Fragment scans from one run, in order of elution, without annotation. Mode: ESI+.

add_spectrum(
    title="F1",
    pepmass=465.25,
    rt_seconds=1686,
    mz=[263.1551, 264.9928, 322.1826, 327.2583, 339.1974, 349.1831, 351.3149, 366.1983, 383.2152, 385.2930, 391.3826, 392.3836, 393.2205, 403.2119, 405.1327, 419.2441, 420.2945, 421.3144, 422.1689, 428.1891, 429.2462, 433.2943, 435.5103, 436.2257, 437.0780, 438.3092, 444.3111, 446.3222, 447.2220, 448.2625, 456.7701],
    I=[4, 3, 3, 3, 3, 3, 6, 3, 4, 100, 4, 3, 3, 4, 5, 6, 11, 17, 9, 3, 6, 6, 4, 3, 3, 6, 8, 26, 41, 21, 3]
)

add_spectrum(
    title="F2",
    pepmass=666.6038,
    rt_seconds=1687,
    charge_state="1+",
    mz=[313.1623, 339.3896, 398.2028, 414.2467, 464.2057, 468.0227, 492.9426, 500.1681, 505.4030, 516.3353, 520.4507, 521.3613, 522.1520, 529.0251, 533.2557, 552.5361, 553.2371, 554.3369, 563.3383, 580.6322, 598.5169, 602.4086, 604.1899, 607.0159, 608.3324, 609.2112, 610.2665, 621.2130, 621.9656, 623.4148, 625.5505, 634.0237, 638.2667, 648.4318, 649.3538, 650.3782],
    I=[10, 7, 8, 8, 9, 7, 10, 10, 12, 7, 9, 7, 7, 9, 13, 12, 15, 40, 16, 7, 19, 12, 10, 18, 11, 20, 100, 10, 7, 9, 15, 9, 12, 68, 31, 7]
)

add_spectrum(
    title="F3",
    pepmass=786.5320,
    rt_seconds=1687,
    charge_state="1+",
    mz=[607.4662, 663.2601, 742.2278, 744.1155, 750.2860, 768.2859],
    I=[17, 100, 4, 3, 5, 4]
)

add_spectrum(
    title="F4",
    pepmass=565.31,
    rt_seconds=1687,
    mz=[345.2684, 385.2995, 390.0956, 395.3097, 405.0428, 428.8415, 451.2711, 465.0103, 506.2643, 507.3709, 521.1776, 522.4510, 529.1770, 529.9658, 536.1359, 537.1060, 538.3430, 546.2626, 547.2500, 548.0616],
    I=[4, 100, 4, 3, 3, 4, 3, 98, 5, 7, 4, 9, 4, 3, 4, 6, 5, 12, 25, 9]
)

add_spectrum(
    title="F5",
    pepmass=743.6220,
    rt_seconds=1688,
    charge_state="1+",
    mz=[300.9515, 317.1940, 341.1500, 341.8039, 361.1798, 367.2642, 385.2773, 392.2716, 401.2374, 405.3351, 417.2026, 445.2067, 479.4791, 489.2442, 563.3843, 566.4712, 583.2509, 592.8174, 613.3303, 615.4931, 658.9764, 663.2238, 664.1468, 675.5630, 681.0112, 683.5547, 685.2585, 692.7425, 698.7712, 700.3874, 707.1373, 716.1832, 725.3913, 725.9232, 726.5526, 727.5211],
    I=[18, 22, 30, 20, 25, 22, 34, 19, 31, 18, 19, 20, 20, 83, 19, 21, 23, 18, 18, 72, 22, 25, 21, 33, 30, 53, 69, 29, 42, 47, 28, 41, 100, 27, 23, 32]
)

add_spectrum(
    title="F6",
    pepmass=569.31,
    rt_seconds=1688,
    mz=[351.4203, 365.1603, 369.9808, 377.2602, 385.1362, 393.2566, 401.1070, 403.3286, 411.2746, 423.1812, 426.2281, 430.3806, 437.4991, 453.0854, 467.8890, 471.5249, 472.4684, 480.9661, 482.1284, 498.3650, 501.0495, 507.0518, 508.1704, 509.1303, 523.1736, 524.4540, 525.2436, 526.2089, 533.1807, 537.2405, 539.2118, 541.2726, 542.3444, 550.3162, 551.1928, 552.1894],
    I=[11, 8, 10, 12, 8, 8, 13, 8, 13, 8, 8, 12, 16, 9, 11, 12, 10, 10, 17, 12, 13, 9, 19, 21, 19, 13, 45, 31, 19, 12, 10, 16, 14, 37, 100, 60]
)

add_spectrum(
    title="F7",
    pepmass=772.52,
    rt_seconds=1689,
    mz=[292.2388, 330.2007, 341.9099, 349.0024, 367.2369, 373.3221, 386.3292, 402.8968, 435.9613, 443.9863, 455.9256, 458.3223, 460.2312, 465.1032, 489.1991, 502.1696, 507.2827, 523.0975, 569.1838, 601.3905, 605.1135, 607.5317, 609.3640, 645.3331, 662.9702, 663.4703, 675.1295, 687.4534, 700.1496, 717.3002, 728.3446, 734.8220, 736.5538, 753.2393, 754.5091, 757.5980],
    I=[13, 28, 11, 12, 26, 17, 11, 12, 13, 15, 12, 14, 14, 30, 14, 13, 14, 11, 63, 17, 11, 17, 11, 15, 46, 96, 20, 13, 17, 15, 13, 21, 14, 21, 100, 12]
)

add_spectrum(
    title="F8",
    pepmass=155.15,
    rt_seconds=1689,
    mz=[72.9151, 112.9793, 113.8658, 126.9896, 137.0077, 138.1255],
    I=[100, 3, 45, 8, 4, 4]
)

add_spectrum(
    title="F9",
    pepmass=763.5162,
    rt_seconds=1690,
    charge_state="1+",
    mz=[293.2011, 379.3506, 385.3257, 388.0258, 397.9742, 399.1258, 411.4259, 462.3898, 491.0324, 509.2285, 511.2763, 529.0818, 549.3820, 555.2423, 561.1747, 574.4548, 586.4776, 596.3480, 602.3999, 617.2134, 635.2714, 636.3765, 654.9678, 663.7176, 675.5771, 677.3509, 701.1498, 705.1467, 719.1123, 721.5179, 725.8523, 726.8558, 727.6667, 728.3244, 735.2213, 745.1193],
    I=[21, 19, 27, 21, 21, 23, 37, 31, 40, 34, 31, 28, 29, 21, 20, 37, 19, 29, 26, 24, 46, 52, 19, 60, 19, 23, 33, 24, 74, 21, 31, 32, 24, 44, 25, 100]
)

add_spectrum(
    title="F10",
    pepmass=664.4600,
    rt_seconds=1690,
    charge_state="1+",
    mz=[496.2444, 551.3075, 552.1817, 607.1651, 608.1515],
    I=[4, 28, 34, 65, 100]
)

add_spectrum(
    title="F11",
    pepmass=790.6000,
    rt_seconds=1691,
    mz=[308.1016, 327.1283, 354.9486, 362.2557, 369.4061, 381.2562, 393.0902, 412.2720, 422.2574, 426.9937, 438.3765, 441.1432, 443.3385, 474.2243, 486.3234, 495.0926, 519.3492, 536.5772, 539.1586, 547.7410, 558.2778, 587.0590, 589.2076, 602.4160, 615.3657, 663.1219, 663.6724, 665.3585, 674.0442, 694.1852, 710.6005, 722.5592, 723.4235, 772.2141, 773.1907, 781.3846],
    I=[17, 20, 17, 26, 31, 25, 16, 30, 24, 21, 30, 27, 17, 19, 18, 19, 16, 22, 16, 18, 28, 21, 24, 19, 18, 21, 19, 43, 35, 18, 59, 17, 17, 100, 20, 21]
)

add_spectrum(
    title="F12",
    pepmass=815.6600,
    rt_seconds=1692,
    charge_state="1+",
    mz=[245.1998, 389.2451, 406.3320, 409.5005, 425.2137, 439.5061, 440.0728, 455.1005, 475.0116, 502.7219, 503.2475, 505.3468, 519.4025, 561.2416, 563.4929, 588.1082, 615.4552, 629.5085, 643.4240, 653.0758, 661.7442, 662.5917, 673.7397, 687.3141, 713.6595, 722.9775, 726.4183, 729.2432, 743.3872, 757.2717, 757.9477, 771.4081, 773.3033, 775.0348, 779.4379, 797.3564],
    I=[16, 40, 11, 12, 16, 12, 14, 11, 10, 14, 18, 43, 60, 13, 11, 11, 10, 11, 12, 18, 12, 14, 12, 55, 11, 22, 13, 10, 12, 100, 16, 13, 75, 15, 22, 55]
)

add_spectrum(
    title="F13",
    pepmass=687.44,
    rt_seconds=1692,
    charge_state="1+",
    mz=[338.3698, 341.0923, 356.7918, 359.2336, 373.4024, 415.2024, 457.3341, 458.1370, 464.2821, 485.2588, 511.1740, 525.0546, 529.2321, 530.6703, 540.1559, 553.2917, 558.3472, 559.3777, 574.4062, 574.9712, 577.3664, 619.3313, 624.5771, 625.7862, 627.1464, 629.2303, 638.5417, 641.5492, 643.4893, 650.7452, 658.1663, 658.7375, 659.4053, 668.6268, 669.4049, 670.2753],
    I=[20, 17, 15, 17, 21, 15, 25, 22, 19, 16, 15, 16, 19, 39, 25, 16, 17, 60, 25, 21, 35, 37, 21, 16, 25, 17, 23, 31, 58, 75, 24, 20, 26, 33, 100, 27]
)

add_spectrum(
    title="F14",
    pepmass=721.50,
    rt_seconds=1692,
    mz=[233.0910, 267.1010, 335.3835, 336.3169, 388.3922, 398.2540, 400.0347, 405.3481, 420.3567, 425.2615, 427.0696, 440.3843, 480.3675, 497.3536, 553.0715, 559.3068, 562.1703, 575.0775, 578.1524, 589.7386, 593.4412, 599.8953, 601.5462, 634.3217, 642.0797, 647.3849, 661.4643, 664.3450, 667.3853, 675.3168, 677.1933, 683.6040, 685.3977, 694.3233, 703.2751, 703.9709],
    I=[14, 12, 23, 15, 24, 16, 19, 12, 16, 22, 21, 16, 16, 11, 12, 11, 10, 23, 12, 12, 36, 12, 29, 14, 10, 10, 38, 11, 10, 28, 32, 11, 53, 12, 100, 16]
)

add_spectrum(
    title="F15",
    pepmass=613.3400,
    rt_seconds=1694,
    mz=[282.0899, 312.3056, 317.2102, 395.1055, 419.3925, 421.1830, 432.3132, 438.3220, 441.2962, 475.2452, 485.2654, 506.2159, 518.4836, 528.4370, 541.0684, 545.1288, 551.1893, 552.2462, 553.4221, 554.5099, 556.4886, 567.4412, 568.3323, 569.2905, 570.4268, 571.0947, 571.5988, 577.4050, 582.3401, 584.1935, 585.4203, 586.2100, 594.4316, 595.2948, 596.2812, 599.4205],
    I=[10, 11, 19, 10, 20, 15, 14, 12, 12, 14, 13, 11, 15, 12, 16, 37, 14, 16, 19, 19, 19, 24, 40, 28, 19, 13, 14, 18, 17, 12, 10, 14, 48, 100, 67, 11]
)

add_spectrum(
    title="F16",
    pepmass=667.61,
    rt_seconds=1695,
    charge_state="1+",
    mz=[267.1355, 328.1381, 365.1560, 393.0595, 411.2724, 413.3369, 454.2279, 497.1940, 504.2176, 505.2713, 507.1979, 517.3236, 522.2153, 528.3612, 552.2751, 565.4613, 567.5468, 585.8236, 593.3243, 595.2433, 599.1901, 607.6633, 610.2172, 610.9354, 617.4686, 621.1266, 623.3544, 624.5627, 625.5274, 631.5609, 639.4191, 640.5153, 649.4862, 650.3363, 651.4567, 652.4851],
    I=[19, 20, 24, 28, 31, 20, 17, 35, 38, 24, 60, 27, 21, 19, 20, 21, 27, 30, 19, 30, 35, 27, 26, 34, 22, 32, 44, 27, 18, 23, 18, 26, 99, 100, 19, 19]
)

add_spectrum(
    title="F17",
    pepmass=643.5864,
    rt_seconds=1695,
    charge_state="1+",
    mz=[329.3747, 343.2803, 379.1479, 406.3236, 408.8245, 443.0010, 455.2160, 467.2281, 473.3066, 481.2500, 487.1251, 497.6716, 500.2805, 507.1131, 515.4159, 531.3954, 539.4325, 548.4860, 557.3492, 581.1748, 582.5069, 583.6849, 584.3445, 585.3427, 586.8708, 596.5769, 597.3632, 599.2488, 600.3165, 607.2365, 608.4888, 613.2983, 615.0576, 615.7120, 625.2763, 626.2722],
    I=[12, 13, 10, 9, 14, 9, 10, 16, 11, 17, 10, 14, 19, 12, 28, 10, 10, 11, 14, 13, 15, 9, 25, 18, 17, 22, 32, 31, 48, 59, 29, 20, 14, 10, 100, 27]
)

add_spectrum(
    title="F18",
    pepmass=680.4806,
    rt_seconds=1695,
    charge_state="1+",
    mz=[265.2266, 340.0151, 347.3393, 359.2215, 360.7433, 375.1733, 387.8512, 395.0908, 411.3178, 429.0910, 436.2456, 448.1591, 503.3213, 520.9872, 522.9461, 534.1128, 539.2233, 544.4108, 555.1741, 586.4910, 589.4368, 608.4883, 609.2224, 621.2189, 630.2509, 633.9702, 635.3260, 637.4322, 643.9592, 644.8589, 647.9379, 653.0374, 661.5674, 662.0994, 662.7019, 663.2952],
    I=[14, 15, 15, 17, 14, 20, 16, 14, 15, 15, 13, 25, 19, 17, 16, 14, 19, 13, 23, 17, 13, 17, 19, 24, 12, 14, 18, 38, 23, 13, 12, 23, 24, 59, 51, 100]
)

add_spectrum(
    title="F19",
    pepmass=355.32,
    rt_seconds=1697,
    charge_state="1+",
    mz=[295.1483, 296.2153, 313.2315, 314.2005, 331.0524, 332.0231, 337.0420, 338.1531],
    I=[8, 8, 98, 100, 24, 22, 7, 5]
)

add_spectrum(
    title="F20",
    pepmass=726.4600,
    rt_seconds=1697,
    mz=[299.3114, 303.1661, 328.2172, 364.8630, 383.2437, 394.1441, 395.2195, 403.2509, 408.0182, 431.0373, 431.9375, 443.2524, 445.3100, 448.8781, 450.0482, 473.3047, 493.1756, 497.4228, 512.5630, 565.4894, 566.2800, 623.3967, 639.2978, 644.8856, 653.3143, 662.2307, 672.6976, 680.2302, 682.3908, 682.9664, 684.9218, 690.0543, 690.5626, 695.3795, 708.1369, 709.1467],
    I=[4, 6, 10, 4, 7, 4, 15, 8, 4, 100, 22, 4, 14, 16, 11, 15, 5, 7, 4, 4, 9, 5, 6, 8, 6, 5, 9, 10, 15, 6, 6, 4, 5, 4, 23, 14]
)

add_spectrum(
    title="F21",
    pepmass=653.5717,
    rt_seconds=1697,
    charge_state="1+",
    mz=[201.0374, 225.2865, 232.9882, 290.3387, 333.4087, 358.2962, 369.2683, 370.9357, 372.9925, 383.3586, 384.2458, 401.1313, 402.3930, 440.2951, 441.2291, 481.3932, 509.1560, 558.2921, 562.2052, 576.2678, 584.4209, 590.4650, 591.5351, 595.3317, 608.5536, 609.5218, 610.5012, 611.2732, 619.2711, 622.5650, 623.1943, 624.3299, 627.1555, 636.6975, 637.6281, 645.1901],
    I=[17, 11, 11, 29, 10, 15, 10, 11, 28, 68, 23, 30, 18, 12, 21, 15, 21, 20, 12, 10, 11, 10, 10, 22, 12, 14, 31, 61, 19, 19, 14, 19, 18, 100, 11, 17]
)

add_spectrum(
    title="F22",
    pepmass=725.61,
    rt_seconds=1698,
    mz=[246.8479, 266.2079, 307.3060, 357.1831, 373.1751, 379.3258, 382.0802, 383.2911, 392.2111, 395.0717, 408.1371, 431.0743, 445.2635, 449.2787, 457.2390, 461.4295, 462.9599, 471.9384, 472.8629, 473.3927, 479.9096, 484.9767, 552.5096, 557.9380, 561.1248, 579.6526, 597.2081, 597.8043, 656.9551, 663.1613, 681.2979, 682.8487, 690.3340, 697.1870, 707.2096, 708.1460],
    I=[9, 5, 5, 6, 8, 5, 14, 9, 7, 8, 5, 100, 13, 13, 6, 6, 19, 12, 14, 20, 7, 7, 8, 13, 14, 8, 6, 5, 9, 5, 32, 6, 6, 7, 64, 16]
)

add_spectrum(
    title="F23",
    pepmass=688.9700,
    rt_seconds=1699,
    mz=[227.2271, 332.0591, 357.2002, 358.1295, 379.1731, 393.2877, 409.2340, 411.4736, 419.1668, 445.4016, 449.4204, 459.1086, 486.3241, 491.4092, 493.1817, 523.3632, 537.2505, 560.4464, 562.2725, 572.8418, 575.3447, 588.0776, 604.5271, 607.2969, 611.0925, 616.4332, 627.4323, 631.3798, 643.6843, 644.8096, 645.4444, 653.2060, 657.2238, 661.4050, 670.2662, 671.3884],
    I=[19, 31, 39, 22, 25, 19, 20, 21, 35, 22, 22, 33, 44, 22, 18, 23, 20, 19, 20, 26, 46, 18, 42, 19, 30, 19, 36, 17, 39, 61, 34, 21, 40, 25, 100, 92]
)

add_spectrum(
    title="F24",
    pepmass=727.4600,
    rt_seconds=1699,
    mz=[234.1961, 271.1734, 311.2389, 313.3073, 345.3922, 357.2928, 375.2296, 403.4344, 419.1172, 423.4807, 431.0583, 432.1451, 433.0462, 449.9357, 469.3253, 521.3369, 536.3817, 537.2383, 551.1721, 567.2573, 597.0703, 645.5457, 658.9952, 659.6672, 664.5960, 666.0334, 680.8678, 681.5208, 683.2863, 684.1862, 686.0186, 690.8258, 691.3770, 705.3999, 709.4673, 710.2321],
    I=[11, 11, 11, 16, 11, 38, 35, 23, 12, 20, 64, 100, 20, 33, 17, 13, 31, 18, 13, 23, 15, 23, 19, 16, 13, 14, 26, 48, 59, 18, 18, 30, 15, 34, 71, 25]
)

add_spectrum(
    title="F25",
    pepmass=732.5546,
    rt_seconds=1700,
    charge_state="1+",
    mz=[268.1563, 275.8766, 310.2469, 325.1739, 327.9821, 355.2037, 369.9839, 390.2325, 392.0974, 398.4256, 406.2697, 414.3540, 426.0005, 454.4078, 505.1518, 549.1978, 556.5330, 600.1418, 603.1376, 613.3913, 646.9800, 648.1891, 660.3195, 675.3776, 679.2876, 684.0657, 686.1065, 687.1400, 688.2964, 689.0806, 690.2631, 696.3287, 697.0684, 704.6905, 714.3253, 714.8483],
    I=[13, 33, 12, 18, 13, 12, 14, 18, 16, 13, 29, 18, 13, 17, 19, 12, 12, 18, 13, 13, 20, 19, 19, 20, 13, 14, 28, 14, 51, 15, 13, 13, 15, 12, 100, 16]
)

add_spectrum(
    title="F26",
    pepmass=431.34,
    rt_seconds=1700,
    mz=[331.2559, 362.6806, 371.2845, 372.2223, 384.9434, 387.1359, 388.2664, 389.2337, 395.1858, 400.1846, 403.1670, 413.2498, 414.2035],
    I=[3, 7, 5, 5, 5, 4, 6, 7, 3, 5, 5, 100, 11]
)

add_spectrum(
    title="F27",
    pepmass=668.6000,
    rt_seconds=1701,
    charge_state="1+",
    mz=[217.2436, 246.2334, 257.9084, 284.1402, 290.8862, 339.1657, 342.3328, 361.2650, 375.1693, 391.2873, 398.2138, 454.1783, 468.8969, 473.1623, 487.6557, 511.4894, 521.5553, 526.4698, 532.0269, 539.3967, 542.3142, 543.3031, 549.0002, 559.8854, 565.8046, 569.4955, 594.2886, 611.6584, 613.4143, 622.9092, 625.2744, 641.0784, 641.6375, 650.2839, 651.3295, 654.4014],
    I=[11, 8, 8, 15, 13, 7, 11, 19, 15, 8, 10, 19, 12, 9, 7, 9, 8, 8, 12, 23, 13, 9, 7, 9, 10, 12, 23, 10, 23, 11, 46, 7, 8, 100, 74, 7]
)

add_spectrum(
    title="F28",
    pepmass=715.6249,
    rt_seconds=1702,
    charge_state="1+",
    mz=[292.1038, 325.2378, 333.2323, 336.3913, 337.2952, 339.3126, 353.2901, 354.2813, 359.9899, 370.1046, 383.1434, 390.9649, 403.2465, 414.3483, 435.2889, 445.3909, 469.1125, 507.1210, 530.4799, 539.2681, 543.0147, 569.5443, 570.1507, 587.5497, 588.3450, 613.3661, 645.2855, 650.6182, 655.4100, 656.9724, 668.5040, 671.4647, 672.2103, 696.7719, 697.4146, 698.2852],
    I=[14, 48, 14, 15, 14, 17, 15, 26, 15, 17, 13, 15, 13, 16, 24, 20, 31, 15, 16, 26, 13, 27, 19, 100, 14, 60, 18, 23, 53, 19, 18, 47, 22, 28, 63, 56]
)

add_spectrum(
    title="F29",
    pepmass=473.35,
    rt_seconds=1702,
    mz=[218.9435, 300.2537, 343.0390, 359.1317, 386.0286, 393.2039, 401.1093, 412.3753, 413.2576, 414.2351, 418.2732, 426.3475, 427.1299, 429.2585, 431.2815, 437.2932, 438.2587, 441.1378, 442.1555, 445.1697, 455.2264, 456.1830],
    I=[5, 3, 4, 5, 5, 5, 5, 3, 100, 7, 3, 4, 5, 11, 95, 5, 5, 9, 5, 8, 51, 22]
)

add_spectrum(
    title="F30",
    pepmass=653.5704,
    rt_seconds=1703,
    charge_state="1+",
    mz=[219.0360, 246.9474, 276.2268, 313.1387, 319.2124, 325.1613, 327.0940, 333.0153, 369.0974, 371.2425, 383.2982, 389.0026, 401.0893, 455.0327, 473.3093, 474.1588, 499.0061, 508.2864, 525.1761, 525.8944, 561.0730, 565.3718, 567.3606, 569.0652, 575.1523, 579.6855, 594.1505, 594.8218, 607.7947, 609.2273, 610.5147, 616.7219, 617.3225, 618.6016, 625.4841, 635.2094],
    I=[10, 11, 11, 10, 11, 18, 16, 19, 20, 11, 94, 30, 18, 11, 42, 18, 11, 14, 15, 10, 10, 12, 27, 13, 12, 23, 10, 22, 40, 40, 30, 15, 17, 16, 42, 100]
)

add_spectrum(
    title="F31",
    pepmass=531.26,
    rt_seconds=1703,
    mz=[192.8735, 195.0455, 372.2575, 411.3297, 412.2449, 427.2582, 443.3638, 451.2757, 452.2845, 472.2672, 473.2575, 487.1534, 503.3269, 512.1465, 513.3229, 514.2957],
    I=[4, 5, 3, 100, 24, 3, 4, 39, 9, 3, 4, 5, 4, 3, 20, 7]
)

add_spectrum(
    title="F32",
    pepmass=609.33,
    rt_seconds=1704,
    mz=[389.2022, 429.2520, 477.3050, 549.0576, 552.0612, 564.9585, 566.3887, 582.4958, 590.4907, 591.3113, 592.1825],
    I=[5, 100, 4, 3, 4, 9, 3, 3, 6, 17, 9]
)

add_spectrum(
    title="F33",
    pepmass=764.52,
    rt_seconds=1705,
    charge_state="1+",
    mz=[284.0054, 299.2889, 331.0776, 370.1201, 383.2321, 401.4186, 437.4991, 448.2888, 458.5374, 460.3690, 478.1689, 488.0206, 511.0575, 515.4945, 529.4482, 561.5134, 564.4220, 576.0206, 588.3431, 599.4083, 609.4169, 636.2662, 636.9731, 664.3984, 665.3586, 669.2526, 674.3709, 684.3753, 696.1848, 709.0475, 720.4281, 732.3665, 734.5074, 735.2789, 746.4992, 747.1671],
    I=[15, 18, 10, 15, 38, 26, 13, 13, 12, 28, 21, 19, 23, 27, 36, 18, 12, 22, 47, 27, 26, 100, 19, 28, 10, 20, 23, 15, 26, 26, 26, 14, 69, 15, 36, 47]
)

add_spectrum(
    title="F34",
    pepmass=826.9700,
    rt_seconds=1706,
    mz=[331.2194, 333.3184, 382.1770, 389.1501, 392.9094, 414.2572, 432.2346, 433.0521, 434.2414, 440.0830, 448.4624, 482.5691, 489.0862, 493.1905, 497.1107, 511.1469, 519.2487, 522.4847, 526.1552, 539.1249, 549.4001, 567.1961, 596.3358, 607.5112, 625.4760, 698.3738, 699.2839, 714.0807, 732.3322, 746.4542, 780.7757, 788.7686, 790.5591, 798.9753, 808.5448, 809.2859],
    I=[20, 18, 18, 23, 18, 26, 22, 57, 24, 21, 29, 18, 27, 19, 37, 35, 19, 34, 40, 29, 42, 21, 19, 25, 31, 82, 41, 19, 22, 30, 74, 59, 54, 30, 100, 36]
)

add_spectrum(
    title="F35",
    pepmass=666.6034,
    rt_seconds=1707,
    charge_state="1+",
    mz=[360.0392, 364.9923, 366.2675, 377.0015, 380.0160, 409.2953, 414.6800, 443.3293, 480.3329, 496.8644, 531.1835, 538.3667, 543.4189, 547.2034, 554.2740, 565.2308, 584.2578, 598.1178, 602.4114, 603.3267, 606.4026, 609.4711, 610.2891, 619.6990, 621.2421, 622.2906, 623.1163, 623.6757, 625.5164, 631.2660, 635.0737, 638.5988, 645.7742, 648.1280, 648.8022, 649.3539],
    I=[15, 10, 11, 11, 11, 12, 10, 11, 21, 11, 28, 11, 11, 15, 24, 14, 22, 29, 30, 18, 39, 36, 90, 10, 32, 17, 73, 23, 21, 10, 13, 19, 18, 62, 100, 33]
)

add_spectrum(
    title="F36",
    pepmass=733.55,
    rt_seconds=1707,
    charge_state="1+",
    mz=[273.2427, 297.0586, 304.8892, 325.2215, 350.0890, 411.7498, 419.1424, 463.3302, 479.4819, 487.2163, 517.5432, 549.5454, 560.1381, 580.3198, 589.1309, 596.2162, 605.5014, 607.4304, 613.2105, 617.6520, 625.2233, 647.5150, 656.4866, 657.3660, 659.4170, 665.2153, 673.4424, 675.2639, 676.4122, 689.3328, 691.3348, 697.7159, 702.4235, 703.5444, 705.1780, 715.4502],
    I=[27, 28, 49, 26, 23, 30, 27, 30, 25, 24, 36, 39, 38, 25, 49, 33, 32, 23, 27, 24, 29, 22, 73, 25, 36, 24, 28, 25, 47, 37, 33, 51, 22, 31, 100, 83]
)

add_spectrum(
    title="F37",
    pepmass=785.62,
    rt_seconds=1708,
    mz=[371.0321, 372.4143, 393.1614, 404.3578, 430.9915, 433.2613, 483.3927, 485.2612, 489.3183, 491.1983, 512.2581, 539.0721, 575.6765, 587.4103, 607.3944, 635.0912, 649.3113, 657.3364, 665.2615, 681.0683, 682.9564, 683.4937, 684.2375, 703.4958, 723.1599, 725.4670, 726.1390, 727.5063, 736.5241, 740.2015, 743.1743, 743.8039, 749.3927, 758.2443, 767.2065, 767.7419],
    I=[20, 21, 28, 35, 19, 23, 21, 28, 40, 27, 25, 25, 22, 23, 36, 20, 23, 93, 18, 17, 49, 51, 22, 21, 49, 29, 28, 38, 32, 32, 100, 36, 34, 23, 28, 47]
)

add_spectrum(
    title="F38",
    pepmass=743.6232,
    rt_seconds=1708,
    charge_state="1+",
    mz=[287.2139, 340.0544, 389.0152, 393.2704, 405.1596, 443.1099, 447.2229, 463.9789, 485.4749, 489.2354, 495.0984, 503.2706, 506.3911, 554.5190, 570.1766, 611.7759, 615.1352, 616.1756, 619.4852, 621.4407, 638.5142, 641.3522, 658.5649, 661.9958, 663.3126, 667.4357, 669.2396, 683.4399, 697.2355, 700.4636, 707.4576, 716.3578, 725.0659, 725.5966, 726.5679, 727.5778],
    I=[17, 14, 11, 22, 10, 20, 11, 13, 13, 60, 15, 17, 17, 11, 13, 14, 46, 11, 11, 20, 23, 20, 19, 10, 12, 14, 19, 53, 13, 29, 35, 19, 46, 100, 26, 37]
)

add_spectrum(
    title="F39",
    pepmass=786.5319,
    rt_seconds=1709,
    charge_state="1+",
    mz=[308.3122, 370.3294, 386.3726, 413.2137, 416.4058, 430.2898, 441.8834, 444.4626, 465.0907, 487.3113, 489.3189, 607.0140, 607.7565, 659.0839, 663.1661, 666.4294, 702.3580, 712.5673, 724.2888, 726.5342, 728.1778, 742.5258, 743.2703, 744.3350, 750.9273, 768.3423, 768.8621],
    I=[3, 8, 5, 7, 3, 5, 3, 4, 4, 3, 3, 12, 5, 7, 100, 4, 5, 4, 4, 5, 7, 6, 5, 7, 6, 21, 13]
)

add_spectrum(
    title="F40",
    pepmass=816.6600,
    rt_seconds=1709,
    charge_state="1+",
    mz=[308.3504, 311.1000, 335.3167, 368.2701, 384.0584, 398.8756, 403.2245, 410.4064, 416.1873, 440.1710, 453.4937, 454.2857, 475.0414, 480.7986, 484.0813, 508.1290, 526.1857, 543.4705, 544.0101, 545.3911, 675.6314, 684.5822, 688.3906, 696.4045, 703.5931, 706.3622, 710.1525, 747.9301, 758.4183, 768.8525, 770.6034, 771.5014, 772.7913, 774.2339, 776.4479, 798.3140],
    I=[10, 11, 11, 16, 11, 9, 26, 13, 19, 20, 14, 25, 9, 25, 10, 20, 15, 14, 12, 10, 14, 14, 16, 18, 10, 24, 12, 29, 100, 19, 19, 13, 32, 15, 29, 78]
)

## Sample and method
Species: Spheciospongia vesparium
Mass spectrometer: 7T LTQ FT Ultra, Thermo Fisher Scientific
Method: reverse phase LC, positive ESI, FT-ICR
Treatment: exhalent seawater
Setting: near-shore hard bottom reef
Material: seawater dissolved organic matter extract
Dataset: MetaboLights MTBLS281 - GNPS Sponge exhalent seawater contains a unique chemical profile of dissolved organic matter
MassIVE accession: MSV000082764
